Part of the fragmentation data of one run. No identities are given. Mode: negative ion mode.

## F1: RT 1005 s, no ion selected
       m/e  rel. int.
  914.8000        100
  744.8000        100
  799.5000         99
  891.5000         99
  876.4000         99
  721.4000         99
  757.5000         99
  889.0000         99
  707.7000         99
  777.2000         99
  816.9000         99
  856.5000         99
  780.8000         99
  855.4000         99
  849.1000         99
  859.1000         99
  714.1000         99
  717.7000         99
  835.7000         99
  902.4000         99

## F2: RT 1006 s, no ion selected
       m/e  rel. int.
  872.7000        100
  753.5000         89
  847.7000         69
  889.8000         69
  761.8000         69
  827.5000         69
  853.7000         69
  873.6000         69
  874.7000         69
  703.5000         69
  755.7000         69
  871.1000         69
  729.5000         69
  759.3000         68
  815.2000         68
  909.6000         68
  919.5000         68
  723.3000         68
  732.0000         68
  835.0000         68

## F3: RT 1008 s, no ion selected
       m/e  rel. int.
  873.7000        100
  788.0000         98
  718.6000         89
  869.3000         81
  865.7000         80
  793.7000         80
  868.2000         80
  826.1000         80
  717.1000         80
  734.4000         80
  796.2000         80
  823.4000         80
  862.0000         80
  770.4000         80
  773.9000         80
  842.2000         80
  881.7000         80
  917.7000         80
  802.4000         80
  766.5000         80

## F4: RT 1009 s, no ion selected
       m/e  rel. int.
  873.6000        100
  781.7000         91
  919.1000         90
  732.9000         90
  896.7000         90
  768.8000         90
  721.9000         90
  843.6000         90
  880.5000         90
  765.2000         90
  863.2000         90
  807.3000         90
  805.0000         90
  840.9000         90
  860.8000         90
  745.5000         89
  751.7000         89
  702.2000         89
  709.3000         89
  801.4000         89

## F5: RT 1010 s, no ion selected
       m/e  rel. int.
  788.4000        100
  839.4000         54
  762.7000         54
  822.1000         54
  859.1000         54
  740.3000         54
  895.3000         54
  877.9000         54
  897.6000         54
  776.0000         54
  871.8000         54
  901.4000         54
  710.2000         54
  779.9000         54
  831.9000         54
  904.0000         54
  727.6000         54
  760.1000         54
  796.0000         54
  812.1000         54

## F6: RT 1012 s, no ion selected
       m/e  rel. int.
  703.2000        100
  725.7000         95
  830.6000         91
  852.9000         90
  902.3000         90
  722.6000         90
  761.2000         90
  826.9000         90
  906.2000         90
  701.7000         90
  862.7000         90
  735.3000         89
  876.2000         89
  711.7000         89
  777.3000         89
  778.4000         89
  820.5000         89
  850.4000         89
  873.7000         89
  912.3000         89

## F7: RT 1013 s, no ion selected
       m/e  rel. int.
  872.5000        100
  801.9000         92
  789.3000         91
  917.2000         91
  901.1000         91
  710.4000         91
  785.6000         91
  867.5000         91
  733.8000         91
  746.2000         91
  752.5000         91
  831.5000         91
  841.6000         91
  861.2000         91
  740.0000         90
  769.7000         90
  772.2000         90
  888.5000         90
  904.7000         90
  730.1000         90

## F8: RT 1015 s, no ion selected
       m/e  rel. int.
  810.8000        100
  899.6000         99
  793.2000         83
  892.3000         82
  898.6000         82
  725.1000         82
  748.5000         82
  813.1000         81
  860.0000         81
  866.3000         81
  708.9000         81
  751.0000         81
  827.6000         81
  853.8000         81
  872.6000         81
  876.3000         81
  731.3000         81
  863.6000         81
  806.7000         81
  842.7000         81

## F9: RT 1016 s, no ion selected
       m/e  rel. int.
  771.1000        100
  871.3000         77
  877.3000         77
  752.2000         76
  811.7000         76
  817.8000         76
  847.6000         76
  782.0000         76
  700.3000         76
  706.3000         76
  726.2000         76
  777.1000         76
  815.3000         76
  867.4000         76
  913.3000         76
  854.0000         76
  712.8000         76
  722.6000         76
  759.6000         76
  874.8000         76

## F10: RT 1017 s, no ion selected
       m/e  rel. int.
  873.7000        100
  771.8000         71
  842.6000         61
  764.6000         61
  918.2000         61
  711.6000         61
  793.1000         61
  787.2000         61
  902.2000         61
  760.9000         61
  812.9000         61
  707.7000         61
  734.9000         61
  737.4000         61
  747.4000         61
  809.4000         61
  826.6000         61
  717.7000         61
  727.4000         61
  915.6000         61

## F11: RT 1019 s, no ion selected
       m/e  rel. int.
  703.7000        100
  753.4000         94
  777.7000         90
  759.1000         89
  820.9000         89
  745.3000         89
  913.5000         89
  735.5000         88
  755.3000         88
  782.5000         88
  802.0000         88
  841.7000         88
  709.2000         88
  762.7000         88
  867.4000         88
  765.2000         88
  794.8000         88
  814.6000         88
  861.4000         88
  815.6000         88

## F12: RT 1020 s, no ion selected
       m/e  rel. int.
  816.6000        100
  753.6000         67
  899.8000         64
  782.9000         49
  720.6000         47
  861.8000         47
  835.7000         47
  809.9000         47
  833.2000         47
  730.6000         47
  793.7000         47
  815.9000         47
  777.6000         47
  832.1000         47
  912.4000         47
  829.6000         47
  700.8000         47
  736.9000         47
  750.5000         47
  711.8000         47

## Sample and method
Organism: Homo sapiens
Strain: hMEC FL2
Material: mammary epithelial stem-like cells
Method: NL87 scan
Title: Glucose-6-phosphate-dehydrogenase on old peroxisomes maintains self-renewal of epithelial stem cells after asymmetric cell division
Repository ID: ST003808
